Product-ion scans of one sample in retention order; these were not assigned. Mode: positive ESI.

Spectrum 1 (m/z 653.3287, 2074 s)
m/z = 117.0086 147.0186 147.0788 159.0186 165.0291 181.0231 184.0706 189.0285 211.0488 215.0805 241.0592 245.0904 255.0737 259.0099 267.1103 297.1209 301.1531 323.1726 335.0403 353.1828 361.0916 369.1769 383.1931 391.1019 401.2033 417.1533 447.1632 597.2750 653.3271
Intensity = 61 16 2 6 5 2 8 27 18 6 25 52 3 12 6 10 3 22 7 75 17 6 40 61 18 25 100 3 40

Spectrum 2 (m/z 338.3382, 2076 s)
m/z = 172.0229 205.1150 222.2059 234.0392 256.2276 257.3214 277.1845 278.0254 278.8737 292.2274 293.7457 320.2656 321.1798
Intensity = 2 4 2 3 100 6 2 7 3 3 2 21 26

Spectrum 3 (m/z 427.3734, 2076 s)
m/z = 95.8570 101.0585 111.0426 129.0529 147.0633 164.9193 301.1353 305.1899 385.2615
Intensity = 2 69 100 41 5 3 5 2 3

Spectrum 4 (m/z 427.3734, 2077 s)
m/z = 111.0718 128.9749 141.1560 269.1457 287.1788 315.2320 367.1631 409.2992 410.1833
Intensity = 3 13 3 100 22 2 3 6 5

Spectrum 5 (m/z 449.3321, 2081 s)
m/z = 142.1818 148.9369 193.1774 193.8744 239.3034 271.2795 304.2104 311.2992 313.2296 319.2863 321.3018 337.0590 345.1200 350.2807 361.0417 364.1278 365.2296 375.2995 386.9850 389.1732 391.0133 392.2029 393.2859 405.3666 407.0444 408.4912 413.3203 417.2639 418.9387 422.1528 431.3130 432.4485 433.1083 435.9774 440.8993 447.4276
Intensity = 5 7 8 3 4 4 3 3 3 3 5 3 8 4 5 4 4 3 13 26 14 5 31 11 7 6 3 7 7 11 100 19 16 4 7 6

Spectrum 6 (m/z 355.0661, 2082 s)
m/z = 103.0450 104.0652 175.1215 176.0528 239.2129 251.1327 255.1363 266.9420 268.2421 284.9791 294.8740 296.3307 299.2197 309.2310 310.9530 323.2621 336.4016 337.2240 338.2021 339.0474
Intensity = 6 2 9 3 2 2 5 100 3 6 7 2 3 2 3 2 4 21 6 5

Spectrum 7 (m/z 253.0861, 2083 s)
m/z = 95.0845 98.9829 108.1270 108.9253 109.0996 116.9665 121.1004 123.0791 123.1147 126.9353 127.1095 132.9615 137.0943 137.1300 138.9904 139.1093 143.9909 150.9538 150.9714 168.9818 181.0540 186.8664 193.0005 195.0332 196.1671 197.1172 207.1682 207.2077 211.0270 211.1446 217.1940 229.9203 235.1256 235.1640 235.2020 239.9162
Intensity = 14 8 4 83 11 65 7 5 6 13 4 27 5 6 8 4 4 18 6 100 4 4 11 36 8 4 4 4 8 5 5 65 4 11 7 21

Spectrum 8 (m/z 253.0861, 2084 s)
m/z = 125.0188 135.1232 137.0548 139.0882 147.0885 149.1776 151.0732 152.9548 155.0942 163.2044 168.8822 179.1985 189.1985 192.9424 194.9577 197.0487 207.1860 210.9236 217.2029 225.0945 233.2657 235.1156 236.1707
Intensity = 3 3 6 3 3 2 3 3 3 3 4 6 3 36 78 4 7 69 19 2 3 100 8

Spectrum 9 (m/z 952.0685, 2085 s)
m/z = 287.0954 351.1702 367.4556 546.2164 595.3820 613.2463 614.3250 673.7147 691.6638 742.7948 768.7075 770.5657 783.5532 807.5289 814.4707 822.7360 831.9449 832.7689 838.7635 865.6129 866.7253 867.5647 873.4952 887.4894 890.6101 892.1244 893.6002 895.4542 899.7932 916.6370 919.7126 920.7025 925.9628 932.8019 933.6599 935.1024
Intensity = 18 7 6 7 7 72 21 5 12 5 9 5 5 8 6 5 12 16 5 15 16 7 8 6 6 12 15 8 7 8 6 6 5 5 20 100

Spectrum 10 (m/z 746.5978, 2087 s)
m/z = 183.9897 219.1918 309.1529 463.2195 547.4141 605.6677 661.2993 686.9883 690.4685 728.6449 729.5470
Intensity = 100 4 2 3 7 14 2 4 2 14 6

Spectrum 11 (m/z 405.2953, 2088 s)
m/z = 109.0996 128.9516 149.0214 222.7548 302.9386 365.8932 379.3008
Intensity = 6 7 100 4 6 10 4

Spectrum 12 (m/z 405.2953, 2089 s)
m/z = 99.0857 111.0888 113.1304 126.0153 127.0630 149.0023 167.1534 205.1518 247.0692 261.1804 265.2071 275.1027 279.2225 289.1937 292.1519 293.1235 307.2308 319.8816 322.8639 327.2030 331.1767 341.8597 343.0475 344.9403 347.0567 355.7030 359.3401 361.2308 362.1374 364.3240 369.3261 370.3346 373.0692 378.1185 387.3700 388.2819
Intensity = 8 4 53 4 66 11 8 6 20 97 15 98 45 15 6 62 10 10 7 4 4 6 5 13 6 6 6 12 5 5 6 9 7 6 100 29

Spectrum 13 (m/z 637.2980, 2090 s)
m/z = 184.0709 337.0190 393.0807 469.1107 525.1724 581.2346 637.2966
Intensity = 7 9 19 6 42 100 12

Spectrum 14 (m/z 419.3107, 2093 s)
m/z = 127.0537 148.9475 265.3279 275.0526 285.2746 293.1322 297.1896 335.0135 356.1069 359.0871 361.1874 375.2122 383.2043 387.1779 401.2419 402.2662
Intensity = 41 13 5 100 3 37 7 6 2 3 5 4 7 2 25 20

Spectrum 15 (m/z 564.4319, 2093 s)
m/z = 104.1059 124.9984 133.0842 184.0709 564.4318
Intensity = 100 5 2 22 19

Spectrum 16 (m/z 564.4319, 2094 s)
m/z = 184.1626 313.1938 325.1570 347.2822 364.3578 371.0794 423.3415 439.3505 459.3317 477.4822 479.3517 480.0779 501.0719 503.4705 504.3536 505.1770 506.5954 508.3079 516.3547 519.7427 521.2929 528.1469 529.2012 532.7902 539.6072 546.4148 547.3376 548.4794 550.5830
Intensity = 6 2 2 4 4 3 3 4 2 6 4 5 3 18 15 4 5 3 3 3 8 5 3 2 3 37 100 10 3

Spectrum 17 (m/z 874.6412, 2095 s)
m/z = 267.0383 381.4103 589.3480 590.2371 592.2788 638.4155 666.3335 687.7432 689.7201 716.1577 754.6509 760.5984 786.9977 787.6796 789.4995 790.1169 814.6782 831.9988 838.6289 856.5892 857.5309
Intensity = 2 2 2 4 3 4 3 3 100 7 4 2 6 24 4 2 6 4 2 24 3

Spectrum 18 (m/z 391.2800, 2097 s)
m/z = 113.0603 148.9717 166.9616 261.0233 279.1236
Intensity = 28 79 18 21 100

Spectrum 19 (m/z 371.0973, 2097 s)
m/z = 101.0586 111.0427 116.9665 129.0531 159.0126 192.8957 195.0334 266.9956 268.9466 268.9733 281.0470 285.0060 299.0581 310.9930 325.3253 329.0028 339.0374 353.0394 355.0653
Intensity = 3 9 14 8 3 2 100 14 7 3 3 76 4 7 5 10 2 3 99

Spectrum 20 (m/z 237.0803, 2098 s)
m/z = 116.9666 134.9769 152.9872 195.0335 237.0804
Intensity = 78 10 3 100 7

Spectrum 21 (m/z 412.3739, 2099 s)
m/z = 123.1154 255.2288 272.2551 312.2860 356.3114 412.3737
Intensity = 2 10 14 58 3 100

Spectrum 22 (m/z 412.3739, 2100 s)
m/z = 255.2319 272.2304 301.1124 312.2782 313.3049 356.3980 394.3832 395.3574
Intensity = 14 17 5 100 3 7 5 5

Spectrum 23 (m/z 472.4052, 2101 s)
m/z = 188.1283 211.1550 248.2775 266.2324 305.0946 311.1405 315.2119 328.3625 329.3748 340.9256 378.3188 380.2589 384.1214 387.0246 388.3605 397.2297 398.2000 399.3172 400.2688 408.7769 411.4173 412.2542 413.1035 414.3359 415.4458 416.3688 427.7943 429.3542 430.3926 431.1533 436.2524 437.2597 444.3999 445.2621 454.2723 455.3573
Intensity = 6 8 9 7 9 6 9 6 11 8 6 7 30 42 9 8 9 11 7 12 15 23 22 33 7 8 25 18 6 12 27 34 28 8 100 71

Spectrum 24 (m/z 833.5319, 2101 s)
m/z = 107.0479 147.0786 163.1095 184.0708 185.0744 213.0881 219.1713 380.1767 440.2165 486.2167 498.2167 546.2533 592.2578 746.4689
Intensity = 65 3 100 56 5 15 71 10 2 21 23 6 14 10

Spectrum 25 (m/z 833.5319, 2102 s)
m/z = 355.0681 356.0368 592.2201 648.2570 649.1764 650.3356 704.3024 746.6014 759.6064 770.6294 773.4410 774.5780 815.6715
Intensity = 3 5 91 100 3 3 32 9 2 3 3 3 6

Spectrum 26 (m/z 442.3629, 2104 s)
m/z = 198.1695 205.8765 214.2188 219.2006 226.1242 240.1717 254.2059 257.0931 269.2410 270.1536 271.2190 283.2991 288.1970 297.2042 298.3024 299.1400 302.3232 311.7968 313.1544 316.0981 324.1535 356.9570 366.9901 369.3031 382.0125 383.4419 384.1336 397.4544 399.0463 400.4099 405.8738 414.8091 424.2887 425.3556 427.1541 433.8266
Intensity = 21 6 6 11 16 9 11 16 25 18 20 20 8 7 11 7 8 6 81 14 13 6 8 76 24 14 8 7 8 7 14 16 91 100 10 9

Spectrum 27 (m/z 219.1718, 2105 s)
m/z = 121.0908 123.0501 127.1294 135.0219 140.9448 145.1412 149.1025 159.1201 163.0551 173.9980 177.9813 201.1572 202.1846 203.0859
Intensity = 4 8 10 7 3 23 5 12 100 13 19 64 9 7

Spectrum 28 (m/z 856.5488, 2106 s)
m/z = 184.0081 224.0778 420.4371 422.2559 463.2365 504.1923 524.3992 531.4719 546.2439 550.4210 572.2795 618.5508 619.4376 637.1989 638.5088 671.7551 725.3184 736.3724 744.4958 751.3146 753.5945 769.5382 770.5894 771.5364 781.0983 783.5433 796.4375 797.5427 798.5354 800.5809 820.7023 821.6581 824.5513 828.7528 838.7048 839.5870
Intensity = 30 5 5 6 6 4 4 6 6 6 5 9 6 5 28 5 6 7 5 4 6 100 18 65 5 8 19 32 16 13 6 9 4 14 54 24

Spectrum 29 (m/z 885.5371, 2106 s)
m/z = 90.0846 118.9414 124.9972 175.1944 184.0708 185.0748 227.1974 228.2003 238.9911 257.2195 261.2179 283.0155 285.2178 341.2432 341.3000 446.0624 481.5650 494.1860 576.8828 623.0292 625.5065 686.4614 702.5123 798.4955 803.3115 826.5167
Intensity = 3 4 4 3 95 13 100 36 3 5 4 12 14 20 21 3 4 4 4 4 8 4 7 15 4 5

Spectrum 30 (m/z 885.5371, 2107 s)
m/z = 184.1075 199.1002 227.2132 228.2328 267.3046 341.2746 625.5682 668.3232 701.7794 744.7626 757.0516 797.9379 798.6376 800.4194 809.4653 825.5596 826.7345 827.5328 829.3881 853.6232 867.5769 868.5305
Intensity = 2 2 16 4 3 11 100 2 2 3 3 4 9 6 3 3 4 3 3 4 12 7

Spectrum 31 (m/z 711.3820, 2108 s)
m/z = 117.0661 146.9795 182.8291 184.0709 185.0743 186.0748 225.8791 277.7095 307.3023 339.1357 339.1573 371.2798 452.5204 520.4697 626.9312
Intensity = 7 10 5 100 23 10 7 6 6 5 5 6 6 7 8

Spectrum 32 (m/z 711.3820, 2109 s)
m/z = 184.1005 291.2625 302.9858 381.0143 421.4653 434.9265 455.1856 505.2572 523.9274 552.7761 553.5649 565.1296 569.4156 573.3560 587.3835 591.6050 599.1067 613.4534 616.5376 621.2896 626.1863 626.8724 643.8744 648.4194 651.2758 652.4193 653.3060 653.9156 655.3832 667.4744 669.6033 676.4242 679.3473 692.7015 693.4364 694.5151
Intensity = 3 3 2 2 2 3 4 3 3 4 3 5 4 3 8 3 3 15 3 3 4 4 3 3 6 8 100 3 6 4 3 8 6 5 15 5

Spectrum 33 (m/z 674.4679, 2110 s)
m/z = 184.0248 331.2112 461.3544 469.1781 512.2705 530.5281 531.3793 569.7686 587.6920 614.5615 615.7377 616.4846 639.4464 656.5325 657.5183 658.2282
Intensity = 100 2 2 10 2 4 8 3 3 6 6 4 4 15 23 3

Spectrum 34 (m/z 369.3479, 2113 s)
m/z = 95.0845 97.1001 109.0999 111.1155 121.0996 123.1154 133.0997 135.1151 147.1149 149.1306 161.1304 163.1457 165.1618 175.1459 177.1611 179.1774 189.1612 193.1924 201.1608 203.1767 205.1921 215.1763 217.1924 219.2079 229.1918 233.2234 243.2073 245.2240 247.2388 257.2228 259.2385 273.2544 287.2693 324.3219 327.0738 369.3490
Intensity = 4 1 4 1 2 3 1 8 9 4 9 2 1 4 1 1 3 1 2 4 1 4 2 1 2 4 4 1 2 3 4 2 4 11 11 100

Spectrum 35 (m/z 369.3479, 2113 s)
m/z = 121.0740 123.1376 135.1241 137.1671 147.1115 149.1246 161.1610 165.1928 175.1119 177.1656 179.1727 189.1700 193.2069 201.2098 203.1611 215.1285 217.1803 219.1495 229.1736 233.2089 243.1832 245.3103 247.1858 257.2142 259.3150 261.2871 271.2771 273.2108 285.2856 287.2845 309.2487 313.3285 324.3244 327.0963 351.2994 352.2335
Intensity = 9 9 43 8 31 21 60 15 22 12 11 42 8 18 50 42 15 29 30 63 100 22 22 42 57 12 19 45 22 62 11 31 71 61 29 11

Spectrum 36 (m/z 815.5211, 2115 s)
m/z = 184.0839 207.9418 224.0794 342.3076 387.1863 447.0926 457.2776 477.3223 505.2952 515.5452 522.5724 597.5139 630.4230 632.4499 645.5133 647.5948 648.9487 674.4445 677.6373 685.6664 691.7125 727.5071 730.2661 731.1273 733.3074 740.1256 755.5505 756.5205 757.5269 759.5658 771.2992 779.5446 783.8209 784.7195 797.5800 798.7236
Intensity = 100 6 8 12 10 12 17 7 40 19 16 7 28 7 8 14 8 14 7 6 9 13 41 8 16 20 16 42 15 19 7 31 10 9 86 13

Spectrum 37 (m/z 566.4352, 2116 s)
m/z = 184.1013 261.1923 348.2295 369.3339 371.1406 372.1579 423.3535 425.1507 446.3850 447.1857 459.1641 467.4028 469.4188 481.0572 482.1134 485.4294 489.0336 492.4100 506.3768 507.1410 508.1222 509.1047 520.3417 521.4949 531.0698 538.2728 547.4937 548.4444 549.4675 550.3796 551.3271 553.4933 554.8583 557.2177 557.9356 566.4381
Intensity = 3 3 3 100 6 13 3 4 3 2 3 5 4 10 11 4 5 3 6 2 3 3 3 5 6 3 4 31 43 3 3 2 6 3 2 27

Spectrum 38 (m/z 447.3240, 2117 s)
m/z = 109.1139 141.0891 148.9288 167.0164 177.1041 223.1813 229.0841 241.1728 242.1161 246.2827 259.0601 285.1083 289.1989 293.2793 294.2663 298.1130 307.1579 324.8729 327.1644 335.2367 351.3478 362.1544 375.1793 385.2082 387.1363 388.2547 391.1296 403.2729 405.2615 406.3822 429.2809 430.2070 431.0782 432.3595 435.1305 438.3163
Intensity = 4 40 7 5 4 7 12 6 5 8 10 7 91 9 8 6 56 4 7 22 4 12 4 6 26 4 100 5 4 8 83 44 58 13 5 17

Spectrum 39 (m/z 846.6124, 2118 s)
m/z = 184.1144 241.1863 466.7378 475.1526 490.4261 508.6134 510.5461 562.2844 564.2473 580.3057 608.5381 626.4099 632.5667 639.7579 648.6130 661.7332 663.4303 664.3966 679.4879 688.5708 712.6449 713.3364 741.7869 748.5046 759.3955 784.6241 787.5729 788.5153 790.4147 792.6907 802.4647 803.6106 810.7908 828.6014 829.4744 830.5659
Intensity = 8 3 3 3 3 4 4 3 3 5 6 5 5 5 4 87 4 3 4 3 4 5 3 6 22 5 43 8 5 11 5 4 23 100 15 6

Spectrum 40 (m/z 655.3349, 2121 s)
m/z = 264.2654 281.1270 282.1298 283.1331 298.1237 311.1366 312.1400 313.1422 337.1886 338.1915 339.1945 367.1982 368.2021 369.2052 449.1694 542.2073 543.2101 598.2689 599.2718 623.3073 655.3336
Intensity = 1 2 2 1 1 3 3 2 1 2 2 2 4 3 1 3 8 11 48 1 100

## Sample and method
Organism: Homo sapiens
Instrument: LTQ Orbitrap Velos
Study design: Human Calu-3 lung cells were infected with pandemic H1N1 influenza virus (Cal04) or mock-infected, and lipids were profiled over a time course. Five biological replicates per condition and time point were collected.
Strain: Calu-3
Material: cultured lung cells, lipid extract
Method: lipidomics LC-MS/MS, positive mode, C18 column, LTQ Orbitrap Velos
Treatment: pandemic H1N1 influenza virus (Cal04)
Extract: MPLEx chloroform/methanol, organic phase (lipids)
Time: 7 h
Study: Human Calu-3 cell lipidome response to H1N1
